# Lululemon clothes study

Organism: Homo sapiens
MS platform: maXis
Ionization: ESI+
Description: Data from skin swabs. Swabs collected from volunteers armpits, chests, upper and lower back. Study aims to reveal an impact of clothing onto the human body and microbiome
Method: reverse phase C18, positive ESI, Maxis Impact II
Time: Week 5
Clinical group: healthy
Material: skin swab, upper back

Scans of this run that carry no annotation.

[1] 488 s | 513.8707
strong (>30%): 81.0302 115.1106 117.0919 173.1538 233.1725
medium (5-30%): 101.0962 115.0750 175.1318 231.1939 249.2057 311.2235 347.2821 371.2409 407.2913

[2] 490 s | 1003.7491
strong (>30%): 173.1534 231.1957
medium (5-30%): 101.0950 115.1116 116.1124 117.0929 159.1167 174.1580 175.1336 233.1776 249.2088 331.2989 347.2742 405.3311

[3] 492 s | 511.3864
strong (>30%): 99.0803 115.1117 117.0912 173.1509 175.1321 231.1951 233.1743 243.1759
medium (5-30%): 101.0951 174.1522 291.2276 371.2496 387.2668 429.2805

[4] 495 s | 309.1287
strong (>30%): 309.1324
medium (5-30%): 180.9103 242.8469 249.0463 282.8972 307.1684

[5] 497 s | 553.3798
strong (>30%): 553.3814
medium (5-30%): 115.1125 115.9641 117.0914 173.1517 214.1632 233.1750 273.2102 331.8349 490.7092 550.8971 551.4160
weak (<5%): 231.2177 272.2006

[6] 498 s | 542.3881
strong (>30%): 81.0292 115.1122 117.0904 173.1530
medium (5-30%): 118.0961 175.1346 185.1333 231.1976 233.1739 234.1767 243.1723 249.2067 311.2248 429.2762

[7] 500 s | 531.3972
strong (>30%): 115.1110 117.0907 173.1516 175.1311 233.1776
medium (5-30%): 115.0736 116.0777 116.1034 118.0959 184.8874 185.8934 192.8983 251.1838 292.2280

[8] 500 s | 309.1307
strong (>30%): 309.1290
medium (5-30%): 283.8481 306.0443

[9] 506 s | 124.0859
strong (>30%): 124.0856
medium (5-30%): 122.2868

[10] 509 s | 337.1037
strong (>30%): 337.1047
medium (5-30%): 182.1605 301.2011 318.2112 322.1523 334.1432

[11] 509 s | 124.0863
strong (>30%): 124.0856
medium (5-30%): 123.0897 123.9662 124.0505
weak (<5%): 124.1303

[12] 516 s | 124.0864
strong (>30%): 124.0868
medium (5-30%): 123.0915 123.9684 124.1170

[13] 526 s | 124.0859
strong (>30%): 124.0871
medium (5-30%): 123.0544 123.0931 124.0372 124.1326

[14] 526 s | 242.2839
strong (>30%): 241.1055 241.1395 242.2813
medium (5-30%): 241.1642 242.1177

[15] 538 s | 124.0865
strong (>30%): 124.0866
medium (5-30%): 83.0608

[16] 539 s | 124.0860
strong (>30%): 124.0868
medium (5-30%): 107.0951

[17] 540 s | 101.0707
strong (>30%): 101.0717
medium (5-30%): 101.0590

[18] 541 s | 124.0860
strong (>30%): 124.0872
medium (5-30%): 82.0240

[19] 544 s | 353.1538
strong (>30%): 284.8228 353.1570
medium (5-30%): 140.0626 180.0860 282.9739 307.2448 351.2401

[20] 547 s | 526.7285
strong (>30%): 190.9014
medium (5-30%): 90.9741 184.8847 189.0509 191.9009 192.9121 208.9105 217.0455 255.2241 343.8142 358.8489 387.8296 524.3509 524.8631

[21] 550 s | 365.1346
strong (>30%): 365.1347
medium (5-30%): 101.0575 158.9638 196.8686 215.0497 307.1190 363.2087
weak (<5%): 307.1888

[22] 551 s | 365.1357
strong (>30%): 365.1357
medium (5-30%): 184.8879 206.8931 218.1918 278.9815 284.8161

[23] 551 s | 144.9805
strong (>30%): 121.9659
medium (5-30%): 144.9820

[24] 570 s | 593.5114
strong (>30%): 593.5058
medium (5-30%): 101.0936 217.0753 232.9047 233.1691 324.7989 351.2212 358.7704 371.0270 409.7853 424.8083 427.1264 517.8163 524.9236

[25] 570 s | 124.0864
strong (>30%): 124.0855
medium (5-30%): 83.0679

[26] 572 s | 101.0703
strong (>30%): 101.0700
weak (<5%): 80.7340

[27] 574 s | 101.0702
strong (>30%): 101.0699

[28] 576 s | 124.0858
strong (>30%): 124.0870
medium (5-30%): 123.0944 124.0387 124.1213
weak (<5%): 123.9638

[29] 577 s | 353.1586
strong (>30%): 353.1580
medium (5-30%): 80.9669 101.0616 103.0747 187.0142 217.0842 267.1157 284.8058 295.0973 304.9695 307.2403 316.1432 351.1222 351.2148

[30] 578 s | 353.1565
strong (>30%): 351.1728 353.1566
medium (5-30%): 174.1578 177.0840 198.8660 216.9258 226.9500 226.9740 283.1682 286.8159 295.1487 334.3177 336.1445 351.2137

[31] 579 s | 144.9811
strong (>30%): 121.9663 144.9795
medium (5-30%): 103.9446 122.5796

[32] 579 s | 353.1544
strong (>30%): 90.9755 353.1584
medium (5-30%): 80.9489 115.1165 163.0802 173.1545 173.1729 175.1334 203.1290 206.8813 217.0605 284.8054 339.2144 351.2137

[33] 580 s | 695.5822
strong (>30%): 650.9353 694.0152 695.5831
medium (5-30%): 115.0737 117.0906 131.0351 195.1454 313.1719 371.2338 382.7835 459.1490 562.3517 651.7027 659.8623

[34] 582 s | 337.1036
strong (>30%): 337.1058
medium (5-30%): 109.0991 142.9406 269.0065 291.1623 319.2095 335.2172
weak (<5%): 143.1263

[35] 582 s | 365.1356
strong (>30%): 80.9471 365.1364
medium (5-30%): 80.9668 162.9937 177.1633 198.8713 249.1493 363.1438 363.2088

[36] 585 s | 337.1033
strong (>30%): 337.1061
medium (5-30%): 89.0585 123.1139 161.0219 180.0886 223.0963 242.8559 299.0171 316.1610 335.2834
weak (<5%): 200.8508 207.1768 334.8787 335.1995

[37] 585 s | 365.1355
strong (>30%): 365.1374
medium (5-30%): 133.0881 158.9639 180.8725 184.8906 196.8659 275.1363 298.8622 309.1256 322.9604 344.1734 349.2572 350.2554 363.2040

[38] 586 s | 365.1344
strong (>30%): 243.1012 365.1367
medium (5-30%): 80.9597 82.9446 90.9781 184.8852 196.8687 198.8660 203.9902 296.2034 296.8653 347.1836 348.3349 363.1747

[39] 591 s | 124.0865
strong (>30%): 124.0864
medium (5-30%): 94.3849

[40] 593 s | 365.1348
strong (>30%): 80.9507 365.1370
medium (5-30%): 159.9671 180.1365 184.8847 201.0652 219.1752 229.0004 241.1394 241.2321 254.1629 283.1444 319.1848 361.9609

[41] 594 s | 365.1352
strong (>30%): 365.1355
medium (5-30%): 90.9724 158.9639 160.9663 169.1841 226.9470 227.9622 238.9551 308.1985 363.0761 363.2241 363.2507
weak (<5%): 267.9041 358.1523

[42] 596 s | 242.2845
strong (>30%): 242.2840
medium (5-30%): 106.9508

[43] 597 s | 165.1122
strong (>30%): 124.0856 165.1112
medium (5-30%): 83.0605 107.0556 123.0893 125.0776 126.0835 149.0861

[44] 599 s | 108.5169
strong (>30%): 87.0011 89.9597 98.0124 98.9623 101.0125
medium (5-30%): 74.9353 90.9457 91.9321 97.9545 97.9939 99.8777 107.0103
